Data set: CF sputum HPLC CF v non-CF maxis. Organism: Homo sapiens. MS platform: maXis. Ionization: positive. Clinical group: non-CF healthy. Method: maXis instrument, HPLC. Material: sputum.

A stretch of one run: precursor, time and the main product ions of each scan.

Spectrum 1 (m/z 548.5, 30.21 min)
m/z | Abund
116.1 | 7
162.3 | 8
175.2 | 7
189.1 | 8
195.0 | 9
208.0 | 8
219.2 | 62
220.2 | 10
270.3 | 100
271.3 | 28
289.3 | 7
305.2 | 12
548.5 | 49
548.6 | 9

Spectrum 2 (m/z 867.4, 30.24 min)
m/z | Abund
453.2 | 100
454.2 | 20
455.2 | 13
456.2 | 3

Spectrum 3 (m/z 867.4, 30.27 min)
m/z | Abund
84.6 | 3
159.0 | 2
204.0 | 3
204.1 | 2
205.1 | 2
367.2 | 2
400.0 | 3
441.8 | 3
453.2 | 100
454.1 | 2
454.2 | 21
455.2 | 15
456.2 | 4
457.2 | 2

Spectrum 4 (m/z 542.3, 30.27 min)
m/z | Abund
69.0 | 6
89.3 | 6
104.1 | 9
107.1 | 6
146.7 | 6
147.0 | 100
165.0 | 7
184.1 | 24
337.3 | 60
338.3 | 15
359.3 | 6
483.3 | 21
484.3 | 13
542.3 | 9

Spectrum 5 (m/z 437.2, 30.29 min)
m/z | Abund
169.1 | 4
174.9 | 4
225.2 | 5
278.8 | 4
299.3 | 8
301.8 | 4
303.1 | 17
304.1 | 3
305.1 | 4
393.3 | 4
437.2 | 100

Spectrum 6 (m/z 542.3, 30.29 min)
m/z | Abund
123.1 | 5
147.0 | 100
165.0 | 10
184.1 | 24
201.0 | 5
263.3 | 5
337.3 | 52
338.3 | 21
359.3 | 18
360.3 | 9
483.3 | 29
484.3 | 11
485.3 | 6
542.3 | 7

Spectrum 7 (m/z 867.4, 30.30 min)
m/z | Abund
159.0 | 11
242.9 | 13
307.3 | 8
313.0 | 8
366.2 | 10
388.9 | 8
437.2 | 11
438.2 | 14
442.9 | 7
453.2 | 100
454.2 | 19
455.2 | 15
530.9 | 8
580.9 | 15

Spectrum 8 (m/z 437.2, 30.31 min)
m/z | Abund
107.1 | 6
202.9 | 6
273.1 | 7
299.3 | 11
303.1 | 16
304.1 | 5
375.2 | 8
395.2 | 7
415.3 | 6
437.2 | 100
437.3 | 6

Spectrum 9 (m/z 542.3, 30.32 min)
m/z | Abund
84.8 | 4
111.1 | 4
123.1 | 6
147.0 | 100
148.0 | 10
184.1 | 16
245.2 | 6
337.3 | 60
338.3 | 16
359.3 | 18
483.3 | 47
484.3 | 13
485.3 | 6
539.2 | 5

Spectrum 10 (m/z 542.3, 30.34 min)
m/z | Abund
63.7 | 4
121.1 | 5
136.1 | 5
147.0 | 100
148.0 | 5
184.1 | 42
201.0 | 5
337.3 | 62
338.3 | 16
359.3 | 6
360.3 | 6
483.3 | 41
484.3 | 6
542.3 | 13

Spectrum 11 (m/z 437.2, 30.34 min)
m/z | Abund
111.1 | 5
125.3 | 8
157.1 | 6
158.6 | 6
173.0 | 6
204.1 | 6
230.0 | 5
252.9 | 8
259.1 | 6
263.2 | 7
303.1 | 13
304.0 | 6
409.2 | 6
437.2 | 100

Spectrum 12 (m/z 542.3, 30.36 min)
m/z | Abund
123.1 | 6
147.0 | 100
148.0 | 7
165.0 | 7
175.1 | 6
184.1 | 59
185.1 | 6
263.2 | 5
337.3 | 49
338.3 | 16
359.3 | 6
483.3 | 34
484.3 | 12
542.3 | 8

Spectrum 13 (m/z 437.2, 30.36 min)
m/z | Abund
113.0 | 7
134.1 | 5
159.1 | 7
209.1 | 6
229.1 | 8
259.1 | 6
260.9 | 6
271.3 | 6
299.3 | 11
303.1 | 19
304.1 | 6
333.2 | 6
399.1 | 6
437.2 | 100

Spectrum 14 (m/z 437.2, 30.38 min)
m/z | Abund
114.0 | 8
161.1 | 8
167.0 | 8
189.1 | 7
229.1 | 7
260.1 | 7
303.1 | 28
304.0 | 8
304.1 | 15
337.0 | 9
338.1 | 7
375.2 | 7
434.4 | 7
437.2 | 100

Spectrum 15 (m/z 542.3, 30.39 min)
m/z | Abund
109.1 | 5
147.0 | 100
184.1 | 99
185.1 | 6
240.1 | 5
263.2 | 5
337.3 | 51
338.3 | 11
339.3 | 4
359.3 | 7
360.3 | 4
459.3 | 4
483.3 | 27
484.3 | 11

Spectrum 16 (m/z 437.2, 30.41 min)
m/z | Abund
108.1 | 6
125.0 | 5
146.9 | 6
159.0 | 6
194.9 | 7
221.1 | 6
229.1 | 6
235.0 | 7
259.1 | 6
293.1 | 7
303.1 | 25
361.2 | 6
377.2 | 5
437.2 | 100

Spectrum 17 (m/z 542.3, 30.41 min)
m/z | Abund
123.1 | 3
147.0 | 48
148.0 | 3
165.0 | 4
184.1 | 100
185.1 | 3
201.0 | 4
312.0 | 3
337.2 | 3
337.3 | 24
338.3 | 5
483.3 | 11
484.3 | 5
542.3 | 6

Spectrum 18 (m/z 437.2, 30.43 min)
m/z | Abund
135.1 | 5
155.9 | 5
195.0 | 5
195.1 | 4
229.1 | 6
259.1 | 4
263.2 | 5
291.9 | 5
303.1 | 31
304.1 | 7
305.1 | 3
407.2 | 4
435.3 | 4
437.2 | 100

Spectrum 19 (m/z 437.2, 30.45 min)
m/z | Abund
119.1 | 4
147.0 | 4
229.1 | 3
231.0 | 4
231.1 | 5
283.1 | 5
303.1 | 20
304.1 | 7
305.1 | 3
314.1 | 4
315.8 | 4
328.6 | 5
337.1 | 4
437.2 | 100

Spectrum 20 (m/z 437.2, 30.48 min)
m/z | Abund
119.1 | 3
153.4 | 3
169.1 | 3
184.5 | 4
224.2 | 3
229.1 | 6
259.1 | 3
303.1 | 13
304.1 | 7
335.1 | 3
344.4 | 3
435.3 | 3
437.1 | 3
437.2 | 100

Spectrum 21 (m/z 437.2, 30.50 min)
m/z | Abund
116.1 | 6
119.1 | 6
192.9 | 6
198.5 | 5
223.1 | 6
235.0 | 7
253.2 | 5
273.1 | 5
285.1 | 5
303.0 | 5
303.1 | 21
304.1 | 7
335.1 | 7
437.2 | 100

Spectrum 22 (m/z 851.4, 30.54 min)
m/z | Abund
174.9 | 5
227.0 | 11
271.0 | 5
278.2 | 6
285.0 | 7
294.9 | 5
362.9 | 5
428.1 | 5
436.2 | 6
437.2 | 100
438.2 | 39
439.2 | 7
556.8 | 5
756.0 | 6

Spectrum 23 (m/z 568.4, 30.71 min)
m/z | Abund
99.0 | 6
104.1 | 30
105.1 | 7
125.0 | 11
159.0 | 10
183.7 | 8
184.1 | 100
185.1 | 16
227.0 | 27
302.9 | 8
312.1 | 8
437.2 | 6
550.3 | 8
568.4 | 16

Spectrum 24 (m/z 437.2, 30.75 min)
m/z | Abund
142.0 | 6
153.0 | 6
207.1 | 6
240.1 | 6
243.1 | 6
259.1 | 7
303.1 | 24
304.1 | 6
436.9 | 6
437.2 | 100

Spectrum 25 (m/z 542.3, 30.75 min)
m/z | Abund
89.7 | 7
104.1 | 94
105.1 | 6
125.0 | 7
147.0 | 33
184.1 | 46
227.0 | 6
337.3 | 12
338.3 | 7
439.2 | 13
483.3 | 100
484.3 | 40
485.3 | 7
542.3 | 12

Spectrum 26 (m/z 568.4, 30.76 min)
m/z | Abund
104.1 | 69
105.1 | 15
142.9 | 9
159.0 | 24
184.1 | 100
185.1 | 11
227.0 | 30
258.1 | 12
316.3 | 9
385.3 | 10
507.3 | 10
508.3 | 10
550.4 | 12
568.4 | 17

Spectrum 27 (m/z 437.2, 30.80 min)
m/z | Abund
120.1 | 5
174.8 | 5
225.1 | 6
230.1 | 6
264.3 | 6
303.1 | 19
362.2 | 6
437.1 | 7
437.2 | 100

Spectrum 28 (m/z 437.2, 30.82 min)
m/z | Abund
165.1 | 6
181.0 | 5
193.1 | 5
259.1 | 5
264.3 | 15
266.2 | 5
303.1 | 14
303.2 | 7
328.0 | 5
435.3 | 6
437.1 | 5
437.2 | 100

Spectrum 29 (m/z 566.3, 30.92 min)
m/z | Abund
45.2 | 8
104.1 | 38
105.1 | 7
106.1 | 8
147.0 | 34
159.0 | 10
184.1 | 15
227.0 | 19
278.6 | 7
298.3 | 11
383.3 | 7
483.3 | 8
507.3 | 100
508.3 | 22

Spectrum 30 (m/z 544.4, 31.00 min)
m/z | Abund
104.1 | 41
147.0 | 22
163.2 | 6
183.0 | 7
184.1 | 100
185.1 | 9
339.3 | 9
361.3 | 8
437.2 | 7
459.3 | 8
483.3 | 13
484.3 | 9
485.3 | 9
526.3 | 7

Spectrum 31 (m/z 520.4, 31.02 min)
m/z | Abund
70.5 | 9
93.9 | 8
104.1 | 51
125.0 | 8
141.2 | 7
150.8 | 8
173.0 | 9
184.1 | 100
184.5 | 7
185.1 | 12
223.1 | 9
304.0 | 8
339.3 | 15
502.3 | 8

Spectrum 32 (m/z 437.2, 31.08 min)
m/z | Abund
129.0 | 6
182.2 | 6
203.2 | 6
277.1 | 5
303.1 | 28
304.1 | 5
319.1 | 5
345.0 | 7
437.2 | 100

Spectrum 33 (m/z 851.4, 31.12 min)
m/z | Abund
227.0 | 7
242.9 | 3
437.2 | 100
438.2 | 27
439.2 | 13
444.9 | 5
711.6 | 4

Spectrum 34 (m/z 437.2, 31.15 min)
m/z | Abund
70.8 | 7
139.0 | 8
153.0 | 7
169.1 | 11
222.9 | 7
259.1 | 14
303.1 | 37
303.6 | 6
304.1 | 12
307.2 | 6
404.6 | 6
435.2 | 8
437.2 | 100
437.3 | 9

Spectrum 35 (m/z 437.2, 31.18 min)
m/z | Abund
125.1 | 5
229.1 | 5
244.1 | 4
259.1 | 16
283.3 | 5
293.2 | 5
303.1 | 57
304.1 | 4
329.2 | 5
336.5 | 4
337.2 | 5
437.1 | 5
437.2 | 100

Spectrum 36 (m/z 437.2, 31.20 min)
m/z | Abund
47.7 | 4
107.1 | 4
128.1 | 5
143.0 | 6
158.1 | 5
169.0 | 4
254.1 | 5
259.1 | 4
283.1 | 5
303.1 | 43
304.1 | 7
417.2 | 4
437.2 | 100
437.4 | 3

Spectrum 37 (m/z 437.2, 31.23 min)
m/z | Abund
123.1 | 4
141.0 | 4
157.1 | 4
257.1 | 4
259.1 | 6
260.1 | 4
303.1 | 34
304.1 | 3
329.3 | 4
397.6 | 3
419.2 | 3
437.2 | 100

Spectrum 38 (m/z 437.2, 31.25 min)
m/z | Abund
103.8 | 4
109.0 | 3
119.1 | 4
166.0 | 4
169.1 | 7
204.0 | 3
228.0 | 3
259.1 | 8
283.1 | 4
303.1 | 43
304.1 | 5
391.3 | 4
397.2 | 4
437.2 | 100

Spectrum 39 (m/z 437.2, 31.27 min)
m/z | Abund
95.1 | 2
125.0 | 3
157.1 | 3
161.1 | 2
169.3 | 3
190.9 | 3
229.1 | 4
259.1 | 3
289.1 | 3
302.8 | 3
303.1 | 35
304.1 | 6
437.2 | 100
437.3 | 3

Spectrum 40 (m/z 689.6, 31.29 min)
m/z | Abund
48.7 | 5
65.1 | 7
82.2 | 5
99.0 | 6
135.0 | 6
138.1 | 5
151.1 | 7
184.1 | 100
185.1 | 11
227.0 | 13
242.9 | 6
314.3 | 6
372.9 | 6
438.2 | 11

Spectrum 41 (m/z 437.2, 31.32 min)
m/z | Abund
92.1 | 2
144.0 | 3
163.1 | 2
169.1 | 3
171.1 | 3
185.1 | 2
227.2 | 3
229.1 | 4
259.1 | 5
260.1 | 3
303.1 | 43
304.1 | 8
437.2 | 100
437.3 | 3

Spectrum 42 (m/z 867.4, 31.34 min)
m/z | Abund
159.0 | 15
227.0 | 11
366.2 | 6
367.2 | 8
437.2 | 13
453.1 | 6
453.2 | 100
454.2 | 29
455.2 | 22
456.2 | 15
456.8 | 9
521.5 | 8
522.5 | 8
526.6 | 11

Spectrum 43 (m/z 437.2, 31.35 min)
m/z | Abund
95.0 | 2
107.1 | 2
161.0 | 2
180.8 | 2
182.0 | 2
259.1 | 11
260.1 | 2
273.1 | 3
282.9 | 2
302.6 | 3
303.1 | 42
304.1 | 3
337.2 | 4
437.2 | 100

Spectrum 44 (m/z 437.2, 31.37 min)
m/z | Abund
154.1 | 1
157.1 | 2
201.1 | 1
222.0 | 2
229.1 | 2
237.2 | 1
254.1 | 1
259.1 | 4
260.1 | 2
303.1 | 33
304.1 | 5
368.3 | 1
437.2 | 2
437.2 | 100

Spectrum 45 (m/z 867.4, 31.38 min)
m/z | Abund
135.0 | 5
157.3 | 6
159.0 | 5
168.1 | 8
174.2 | 5
227.0 | 6
314.3 | 6
348.3 | 7
366.1 | 7
451.2 | 5
452.5 | 5
453.2 | 100
454.2 | 29
455.2 | 18

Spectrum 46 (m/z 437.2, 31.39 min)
m/z | Abund
66.8 | 1
147.0 | 1
157.1 | 1
169.0 | 2
177.1 | 2
227.1 | 2
251.1 | 2
259.1 | 5
260.1 | 2
301.1 | 1
303.1 | 34
304.1 | 6
437.2 | 100
437.3 | 1

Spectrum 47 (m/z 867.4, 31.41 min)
m/z | Abund
206.1 | 5
227.0 | 7
313.3 | 5
354.9 | 4
366.2 | 12
388.5 | 4
437.2 | 9
453.2 | 100
454.2 | 20
454.3 | 4
454.5 | 4
455.2 | 15
456.2 | 9
530.3 | 4

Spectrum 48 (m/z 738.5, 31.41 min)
m/z | Abund
185.1 | 4
227.0 | 6
266.0 | 4
271.0 | 4
402.3 | 4
431.0 | 4
437.2 | 100
437.8 | 4
438.2 | 23
439.2 | 16
498.9 | 3
658.0 | 4
682.5 | 5

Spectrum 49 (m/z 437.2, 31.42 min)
m/z | Abund
135.0 | 2
135.1 | 2
157.1 | 2
166.0 | 2
166.0 | 2
226.0 | 2
229.1 | 3
259.1 | 5
295.8 | 2
303.1 | 37
304.1 | 4
404.9 | 2
407.7 | 2
437.2 | 100

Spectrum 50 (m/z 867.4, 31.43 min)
m/z | Abund
204.1 | 7
227.0 | 9
228.0 | 4
291.1 | 4
309.9 | 4
313.3 | 4
437.2 | 5
453.2 | 100
454.2 | 42
454.3 | 5
455.2 | 14
457.0 | 4
521.4 | 4
685.9 | 4

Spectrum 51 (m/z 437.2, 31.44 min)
m/z | Abund
169.1 | 3
184.7 | 1
229.1 | 4
231.1 | 1
259.1 | 10
273.1 | 2
289.1 | 1
301.6 | 2
303.1 | 41
304.1 | 8
305.1 | 2
313.2 | 2
377.2 | 1
437.2 | 100

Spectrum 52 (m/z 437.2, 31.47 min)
m/z | Abund
64.6 | 2
160.1 | 2
169.1 | 4
213.1 | 2
229.1 | 2
235.1 | 2
259.1 | 3
289.1 | 2
303.1 | 33
304.1 | 5
371.2 | 2
436.9 | 2
436.9 | 2
437.2 | 100

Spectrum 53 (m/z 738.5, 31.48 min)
m/z | Abund
125.0 | 3
132.1 | 3
159.0 | 4
227.0 | 5
228.0 | 4
250.1 | 3
293.1 | 3
324.3 | 6
325.2 | 3
328.1 | 3
437.2 | 100
438.2 | 30
439.2 | 11
491.2 | 3

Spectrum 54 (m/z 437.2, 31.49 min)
m/z | Abund
108.1 | 2
110.0 | 2
134.0 | 2
136.0 | 3
167.0 | 2
175.0 | 2
201.1 | 2
212.6 | 2
256.1 | 2
260.1 | 3
296.4 | 2
303.1 | 29
304.1 | 8
437.2 | 100

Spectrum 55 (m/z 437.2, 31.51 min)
m/z | Abund
101.1 | 3
102.7 | 4
161.0 | 3
169.1 | 4
229.1 | 7
237.0 | 3
259.1 | 6
261.1 | 3
303.1 | 32
304.1 | 9
372.3 | 3
435.1 | 4
437.0 | 3
437.2 | 100

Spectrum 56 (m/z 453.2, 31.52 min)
m/z | Abund
103.1 | 13
109.1 | 7
137.1 | 12
149.1 | 8
197.1 | 8
239.2 | 20
240.2 | 8
242.7 | 8
257.3 | 12
275.3 | 11
282.3 | 13
313.3 | 100
314.3 | 31
453.2 | 10

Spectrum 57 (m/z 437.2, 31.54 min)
m/z | Abund
119.1 | 6
135.1 | 5
158.8 | 5
167.0 | 5
169.1 | 8
243.1 | 6
259.1 | 3
260.1 | 5
303.1 | 54
304.1 | 4
307.0 | 5
378.3 | 5
433.6 | 5
437.2 | 100

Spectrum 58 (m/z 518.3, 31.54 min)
m/z | Abund
104.1 | 6
147.0 | 100
148.0 | 4
165.0 | 8
184.1 | 6
240.1 | 3
257.3 | 5
313.3 | 64
314.3 | 19
315.3 | 3
335.3 | 3
459.3 | 39
460.3 | 11
518.3 | 7

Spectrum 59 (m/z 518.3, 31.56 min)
m/z | Abund
95.1 | 4
109.1 | 3
147.0 | 100
165.0 | 4
184.1 | 8
239.2 | 5
257.3 | 5
313.3 | 72
314.3 | 23
315.3 | 4
335.3 | 5
459.3 | 37
460.3 | 9
518.3 | 7

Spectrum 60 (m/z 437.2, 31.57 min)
m/z | Abund
167.0 | 5
169.1 | 5
184.1 | 6
201.1 | 6
229.1 | 9
230.1 | 6
234.2 | 5
259.1 | 11
303.1 | 31
304.1 | 10
337.8 | 6
437.2 | 100
